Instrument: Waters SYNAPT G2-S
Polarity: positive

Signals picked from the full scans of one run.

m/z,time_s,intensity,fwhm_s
232.028,39,1.4e3,6
1013.316,39,6.3e2,6
112.022,39,5.0e2,5
423.011,40,7.3e3,4
230.990,40,6.6e3,4
186.022,40,6.5e3,6
250.038,40,6.2e3,6
393.982,40,5.6e3,4
167.093,40,4.4e3,4
615.035,40,3.6e3,9
258.098,40,2.7e3,9
204.032,40,2.5e3,6
111.008,40,2.2e3,3
389.019,40,2.0e3,7
391.026,40,2.0e3,4
139.097,40,1.0e3,6
342.046,40,8.2e2,4
301.042,40,7.7e2,4
140.017,40,5.3e2,5
171.076,41,6.4e3,4
248.113,41,2.5e3,7
195.075,41,2.5e3,6
429.079,41,2.3e3,4
413.105,41,2.0e3,6
136.087,41,1.9e3,4
375.053,41,1.8e3,5
299.037,41,1.7e3,5
214.071,41,1.6e3,7
203.035,41,8.0e2,5
347.095,41,6.6e2,11
379.121,41,6.6e2,12
172.042,41,5.6e2,7
321.115,42,8.0e3,5
179.045,42,6.4e3,3
200.103,42,6.4e3,5
269.074,42,6.2e3,4
128.082,42,5.7e3,5
337.090,42,4.6e3,5
104.071,42,4.4e3,4
189.124,42,4.0e3,4
245.077,42,4.0e3,3
157.097,42,3.9e3,5
156.077,42,2.3e3,5
111.056,42,2.1e3,4
175.119,42,2.0e3,6
313.064,42,1.8e3,5
178.086,42,1.3e3,8
181.060,42,1.3e3,6
190.107,42,1.1e3,7
229.083,42,1.1e3,5
112.087,42,1.1e3,5
148.040,42,1.1e3,10
153.066,42,5.5e2,22
245.150,43,8.2e3,3
330.118,43,8.2e3,4
156.066,43,8.0e3,3
195.113,43,6.5e3,5
142.087,43,6.4e3,3
351.159,43,5.8e3,4
112.051,43,5.3e3,3
302.087,43,5.2e3,4
137.046,43,5.0e3,3
331.161,43,4.9e3,3
223.108,43,4.7e3,4
172.097,43,4.6e3,4
168.066,43,3.9e3,4
203.139,43,3.8e3,3
154.086,43,3.0e3,5
491.087,43,2.6e3,3
244.118,43,2.6e3,4
156.102,43,2.4e3,6
185.092,43,2.3e3,5
242.113,43,2.2e3,5
124.040,43,2.2e3,4
127.087,43,2.2e3,9
291.105,43,2.2e3,4
219.134,43,2.1e3,3
137.060,43,1.9e3,4
152.070,43,1.9e3,4
154.050,43,1.9e3,4
198.037,43,1.8e3,5
381.117,43,1.7e3,4
275.160,43,1.6e3,6
394.073,43,1.5e3,7
166.087,43,1.4e3,4
212.092,43,1.0e3,6
108.045,43,9.5e2,7
185.129,43,9.1e2,3
275.134,43,8.1e2,8
302.134,43,8.1e2,6
298.052,43,7.5e2,10
240.088,43,7.3e2,6
183.076,43,6.8e2,17
318.128,43,4.5e2,10
364.063,44,8.0e3,3
207.113,44,7.2e3,3
138.055,44,5.0e3,4
290.123,44,4.9e3,7
424.181,44,2.8e3,3
365.143,44,2.7e3,3
